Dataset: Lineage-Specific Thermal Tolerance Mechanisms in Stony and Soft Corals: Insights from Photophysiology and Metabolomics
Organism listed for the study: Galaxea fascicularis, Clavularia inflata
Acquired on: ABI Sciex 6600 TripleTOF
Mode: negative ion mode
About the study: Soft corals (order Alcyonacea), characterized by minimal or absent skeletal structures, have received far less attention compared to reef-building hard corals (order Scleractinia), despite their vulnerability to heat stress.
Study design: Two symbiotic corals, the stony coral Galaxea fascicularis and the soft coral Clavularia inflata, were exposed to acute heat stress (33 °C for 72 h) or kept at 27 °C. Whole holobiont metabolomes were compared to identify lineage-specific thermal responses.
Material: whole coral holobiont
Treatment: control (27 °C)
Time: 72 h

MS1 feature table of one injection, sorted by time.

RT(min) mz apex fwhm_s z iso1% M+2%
1.28 637.428 1.6e6 13 1 57 -
1.28 389.164 9.7e5 5 - - -
1.28 275.068 8.9e5 10 - - -
1.28 768.601 8.2e5 5 - - -
1.28 231.066 8.2e5 5 - - -
1.28 924.655 7.8e5 4 - - -
1.28 164.010 6.9e5 7 - - -
1.29 307.192 7.1e6 11 - - -
1.29 193.051 4.7e6 20 - - -
1.29 264.088 4.2e6 12 1 26 -
1.29 525.238 3.8e6 20 - - -
1.29 137.036 3.7e6 11 - - -
1.29 198.006 2.0e6 53 - - -
1.29 166.015 1.2e6 40 - - -
1.29 886.626 1.1e6 18 - - -
1.29 293.176 1.0e6 3 - - -
1.29 1068.547 8.6e5 7 - - -
1.30 128.968 7.9e6 54 - - -
1.30 249.029 7.5e6 7 - - -
1.30 141.019 7.5e6 16 - - -
1.30 207.045 7.3e6 13 - - -
1.30 186.041 6.5e6 21 - - -
1.30 321.109 6.5e6 13 1 15 -
1.30 678.444 5.4e6 10 1 47 -
1.30 168.030 3.9e6 18 - - -
1.30 428.131 2.7e6 7 - - -
1.30 251.025 2.5e6 9 - - -
1.30 205.051 1.5e6 16 - - -
1.30 219.066 1.1e6 11 - - -
1.30 322.078 1.1e6 16 - - -
1.30 265.057 9.8e5 4 - - -
1.30 144.032 8.7e5 38 - - -
1.31 276.088 4.7e6 15 1 17 -
1.31 196.062 3.9e6 11 - - -
1.31 403.136 1.9e6 8 - - -
1.31 240.051 1.7e6 13 - - -
1.31 738.455 1.3e6 11 - - -
1.31 177.990 7.8e5 13 - - -
1.32 900.642 3.5e6 17 1 59 19
1.32 180.034 3.1e6 13 - - -
1.32 830.564 2.2e6 10 - - -
1.32 185.043 2.0e6 13 - - -
1.32 73.826 7.2e5 6 - - -
1.32 84.020 6.8e5 7 - - -
1.32 177.031 6.4e5 5 - - -
1.33 199.134 8.3e6 6 1 14 -
1.33 609.397 4.3e6 9 1 37 -
1.33 125.996 2.1e6 12 - - -
1.33 113.058 1.3e6 14 - - -
1.33 690.444 1.3e6 10 1 66 -
1.33 988.616 1.0e6 14 - - -
1.33 623.412 9.3e5 8 - - -
1.33 752.471 7.9e5 5 - - -
1.33 411.323 7.8e5 6 - - -
1.33 107.061 7.2e5 9 - - -
1.34 125.036 1.3e7 5 1 7 -
1.34 582.379 3.0e6 9 1 34 31
1.34 266.067 6.7e5 16 - - -
1.35 155.046 5.7e6 16 - - -
1.35 134.895 1.7e6 26 - - -
1.36 288.073 1.0e7 18 - - -
1.36 627.303 5.2e6 12 1 34 -
1.36 307.086 3.2e6 16 - - -
1.36 737.452 2.9e6 13 - - -
1.36 394.126 2.0e6 14 - - -
1.36 257.028 1.1e6 13 - - -
1.36 548.408 1.0e6 10 - - -
1.36 545.253 8.6e5 8 - - -
1.36 413.158 8.2e5 20 - - -
1.36 676.428 6.6e5 8 - - -
1.36 159.068 6.5e5 7 - - -
1.36 315.084 6.5e5 9 - - -
1.38 629.318 2.5e6 20 1 46 -
1.38 169.062 1.5e6 18 - - -
1.38 1086.564 8.8e5 9 1 88 -
1.38 278.053 6.4e5 7 - - -
1.39 183.042 1.2e6 25 - - -
1.39 218.031 6.4e5 7 - - -
1.39 236.068 6.3e5 8 - - -
1.40 662.413 4.7e6 11 1 40 -
1.40 184.062 1.3e6 14 - - -
1.40 123.009 1.1e6 14 - - -
1.40 255.062 9.5e5 36 - - -
1.40 680.514 8.0e5 20 - - -
1.40 607.382 7.9e5 11 - - -
1.40 509.276 6.8e5 3 - - -
1.41 91.030 4.3e6 5 - - -
1.41 141.031 1.6e6 18 - - -
1.42 333.207 1.4e7 6 1 21 -
1.42 315.197 5.2e6 6 1 23 -
1.42 1071.554 3.5e6 13 1 71 -
1.42 650.413 2.0e6 10 - - -
1.42 271.207 1.7e6 7 - - -
1.42 136.005 1.7e6 16 - - -
1.42 635.332 1.7e6 9 - - -
1.42 1046.541 1.2e6 13 - - -
1.42 431.167 8.6e5 11 - - -
1.42 177.092 7.7e5 8 - - -
1.43 195.103 8.8e6 13 1 12 -
1.43 229.181 1.9e6 5 - - -
